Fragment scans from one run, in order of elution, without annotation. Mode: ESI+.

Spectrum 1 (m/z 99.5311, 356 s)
# m/z | norm. int. (%)
88.024 | 100.00
79.018 | 68.99
97.028 | 60.79
87.969 | 21.39
97.011 | 17.11
90.018 | 16.76
88.009 | 16.22
78.998 | 14.26

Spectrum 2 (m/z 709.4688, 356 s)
# m/z | norm. int. (%)
709.474 | 100.00
593.258 | 9.14
351.834 | 8.74
485.297 | 8.61
614.237 | 8.61
595.788 | 8.21
492.309 | 7.42
382.725 | 7.15
525.802 | 7.15
555.809 | 7.02
133.109 | 6.95
612.313 | 6.88
471.352 | 6.69
454.901 | 6.42
566.717 | 6.36
409.270 | 6.29
586.767 | 6.16
593.359 | 6.16

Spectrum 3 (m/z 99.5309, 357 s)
# m/z | norm. int. (%)
88.023 | 100.00
79.019 | 38.75
97.032 | 18.58
77.010 | 10.25
91.027 | 10.08

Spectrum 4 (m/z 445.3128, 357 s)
# m/z | norm. int. (%)
445.313 | 100.00
423.178 | 4.29
428.832 | 4.17
369.139 | 3.64
428.170 | 3.27
428.865 | 3.14
389.266 | 3.02
397.843 | 3.02
378.855 | 2.86
392.811 | 2.80
186.933 | 2.67
443.340 | 2.67
293.187 | 2.61
271.917 | 2.55
339.112 | 2.52
376.192 | 2.49
242.097 | 2.42
394.286 | 2.39

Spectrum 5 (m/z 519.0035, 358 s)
# m/z | norm. int. (%)
498.494 | 100.00
507.501 | 87.50
517.339 | 32.89
516.418 | 26.03
516.499 | 21.31
413.931 | 20.24
471.179 | 19.63
321.924 | 19.34
476.302 | 19.18
87.061 | 18.73
460.260 | 18.73
246.931 | 18.42
397.739 | 18.42
434.965 | 18.26
488.482 | 17.50
248.926 | 17.20
434.336 | 17.20
510.022 | 17.20

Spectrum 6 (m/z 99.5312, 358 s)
# m/z | norm. int. (%)
88.023 | 100.00
79.022 | 32.69
88.079 | 5.65

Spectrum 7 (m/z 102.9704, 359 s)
# m/z | norm. int. (%)
84.961 | 100.00
102.970 | 58.94
97.030 | 35.03
84.917 | 26.22
88.026 | 24.60
100.031 | 5.57

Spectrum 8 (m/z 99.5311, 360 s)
# m/z | norm. int. (%)
88.020 | 100.00
97.027 | 99.29
79.017 | 96.33
80.085 | 25.55
80.103 | 13.87
90.977 | 13.87

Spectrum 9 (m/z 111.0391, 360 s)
# m/z | norm. int. (%)
88.022 | 100.00
97.032 | 77.49
79.017 | 46.31
99.015 | 46.31
100.017 | 44.17
87.002 | 26.42
74.930 | 22.08
92.081 | 14.28

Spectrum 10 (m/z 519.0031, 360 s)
# m/z | norm. int. (%)
507.500 | 100.00
498.489 | 45.83
507.994 | 37.57
516.516 | 22.13
395.483 | 18.37
439.509 | 15.45
448.851 | 14.20
448.362 | 13.37
131.103 | 12.73
166.165 | 12.11
302.318 | 12.11
375.306 | 11.80
433.935 | 11.80
507.956 | 11.27
212.914 | 10.96
225.037 | 10.96
503.590 | 10.86
414.982 | 10.64

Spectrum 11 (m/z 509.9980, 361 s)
# m/z | norm. int. (%)
498.490 | 100.00
507.491 | 63.53
507.999 | 51.46
498.985 | 27.00
454.930 | 23.90
507.699 | 20.25
397.819 | 19.70
433.940 | 19.70
433.970 | 19.17
500.359 | 18.98
247.934 | 18.80
404.497 | 17.52
507.546 | 17.15
474.821 | 16.42
342.932 | 15.88
403.347 | 15.70
452.787 | 15.52
447.853 | 15.33

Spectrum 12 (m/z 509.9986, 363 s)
# m/z | norm. int. (%)
507.496 | 100.00
498.490 | 53.42
499.490 | 24.52
508.013 | 22.75
488.773 | 19.48
451.477 | 18.53
371.813 | 18.26
236.048 | 16.35
442.484 | 16.21
438.831 | 14.99
492.652 | 14.71
229.914 | 14.04
319.937 | 13.76
477.903 | 13.76
475.074 | 13.35
463.257 | 12.67
203.971 | 12.26
407.187 | 11.99

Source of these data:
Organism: Homo sapiens
Mass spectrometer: maXis
Preparation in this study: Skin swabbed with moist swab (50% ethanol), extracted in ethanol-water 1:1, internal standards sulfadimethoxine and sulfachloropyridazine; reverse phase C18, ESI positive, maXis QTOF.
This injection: extract: ethanol-water 1:1; material: facial skin swab; clinical group: healthy; method: C18 reverse phase, ESI positive, maXis
Data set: Shiseido skin samples
MassIVE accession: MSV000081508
